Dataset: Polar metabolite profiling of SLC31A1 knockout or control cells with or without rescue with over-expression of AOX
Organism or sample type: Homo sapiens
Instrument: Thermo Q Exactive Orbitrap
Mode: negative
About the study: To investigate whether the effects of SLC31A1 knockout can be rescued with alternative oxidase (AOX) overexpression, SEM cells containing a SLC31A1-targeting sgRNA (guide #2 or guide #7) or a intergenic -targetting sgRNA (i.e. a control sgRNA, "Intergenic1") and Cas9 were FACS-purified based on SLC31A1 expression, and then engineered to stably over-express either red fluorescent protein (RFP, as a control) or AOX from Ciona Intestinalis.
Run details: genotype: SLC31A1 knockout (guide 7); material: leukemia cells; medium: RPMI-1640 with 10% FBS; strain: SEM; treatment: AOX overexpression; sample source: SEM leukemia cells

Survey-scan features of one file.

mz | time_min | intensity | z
305.979 | 3.58 | 1.0e6 | -
147.015 | 3.58 | 7.9e5 | -
139.030 | 3.58 | 7.3e5 | -
205.974 | 3.61 | 1.2e6 | -
306.844 | 3.63 | 8.4e5 | -
198.015 | 3.63 | 1.4e6 | -
176.018 | 3.63 | 8.9e5 | -
180.988 | 3.66 | 1.3e6 | -
200.984 | 3.66 | 1.0e6 | -
275.012 | 3.66 | 5.7e5 | -
286.971 | 3.67 | 6.2e5 | -
188.984 | 3.68 | 1.4e6 | -
235.978 | 3.68 | 1.1e6 | -
112.987 | 3.70 | 1.3e6 | -
228.997 | 3.70 | 1.2e6 | -
259.096 | 3.70 | 9.0e5 | -
139.030 | 3.75 | 1.1e6 | -
242.005 | 3.78 | 1.0e6 | -
305.979 | 3.80 | 1.2e6 | -
108.003 | 3.80 | 1.1e6 | -
128.964 | 3.80 | 9.4e5 | -
88.107 | 3.80 | 9.3e5 | -
302.015 | 3.83 | 9.6e5 | -
263.973 | 3.83 | 7.6e5 | -
306.840 | 3.87 | 8.7e5 | -
154.047 | 3.88 | 8.8e5 | -
261.228 | 3.90 | 7.4e5 | -
259.949 | 3.90 | 7.4e5 | -
181.992 | 3.90 | 1.4e6 | -
235.978 | 3.90 | 1.1e6 | -
108.003 | 3.92 | 1.3e6 | -
618.959 | 3.92 | 1.0e6 | -
140.051 | 3.92 | 9.9e5 | -
286.971 | 3.92 | 8.3e5 | -
291.957 | 3.94 | 1.4e6 | -
306.843 | 4.00 | 1.0e6 | -
275.013 | 4.02 | 1.1e6 | -
154.048 | 4.02 | 9.2e5 | -
260.013 | 4.09 | 9.7e5 | -
242.005 | 4.10 | 1.2e6 | -
289.954 | 4.12 | 1.4e6 | -
259.966 | 4.15 | 1.2e6 | -
259.095 | 4.17 | 7.7e5 | -
230.080 | 4.19 | 1.0e6 | -
197.007 | 4.22 | 1.4e6 | -
275.013 | 4.22 | 1.1e6 | -
78.906 | 4.24 | 1.2e6 | -
228.998 | 4.24 | 1.0e6 | -
286.971 | 4.27 | 1.4e6 | -
138.942 | 4.29 | 1.4e6 | -
154.048 | 4.29 | 1.2e6 | -
139.030 | 4.32 | 1.3e6 | -
246.985 | 4.34 | 1.2e6 | -
303.993 | 4.34 | 6.8e5 | -
198.015 | 4.42 | 1.2e6 | -
78.906 | 4.44 | 1.2e6 | -
350.953 | 4.46 | 1.1e6 | -
108.004 | 4.47 | 1.3e6 | -
153.946 | 4.47 | 1.1e6 | -
306.844 | 4.49 | 1.4e6 | -
170.992 | 4.49 | 1.4e6 | -
76.748 | 4.49 | 1.1e6 | -
259.955 | 4.51 | 9.2e5 | -
227.012 | 4.51 | 1.2e6 | -
259.949 | 4.53 | 7.5e5 | -
228.997 | 4.54 | 1.2e6 | -
618.959 | 4.54 | 1.1e6 | -
139.030 | 4.56 | 1.3e6 | -
244.007 | 4.56 | 1.2e6 | -
307.033 | 4.58 | 9.1e5 | -
302.015 | 4.59 | 1.4e6 | -
395.927 | 4.63 | 1.3e6 | -
78.906 | 4.64 | 1.4e6 | -
156.996 | 4.64 | 1.2e6 | -
399.966 | 4.68 | 7.8e5 | -
150.002 | 4.76 | 1.3e6 | -
126.968 | 4.79 | 1.3e6 | -
228.997 | 4.81 | 1.3e6 | -
278.997 | 4.81 | 1.2e6 | -
260.013 | 4.83 | 1.2e6 | -
307.033 | 4.88 | 9.3e5 | -
76.748 | 4.88 | 1.2e6 | -
244.008 | 4.93 | 8.7e5 | -
310.978 | 4.96 | 1.3e6 | -
273.962 | 4.98 | 9.6e5 | -
302.015 | 4.98 | 1.3e6 | -
286.971 | 5.01 | 1.3e6 | -
246.986 | 5.01 | 1.1e6 | -
307.128 | 5.06 | 1.3e6 | -
78.906 | 5.08 | 1.4e6 | -
138.942 | 5.08 | 1.1e6 | -
147.015 | 5.10 | 1.4e6 | -
273.969 | 5.13 | 1.4e6 | -
306.844 | 5.13 | 1.3e6 | -
139.030 | 5.15 | 1.1e6 | -
246.970 | 5.15 | 9.9e5 | -
395.914 | 5.17 | 1.4e6 | -
302.015 | 5.20 | 8.2e5 | -
241.974 | 5.20 | 1.2e6 | -
277.009 | 5.20 | 8.8e5 | -
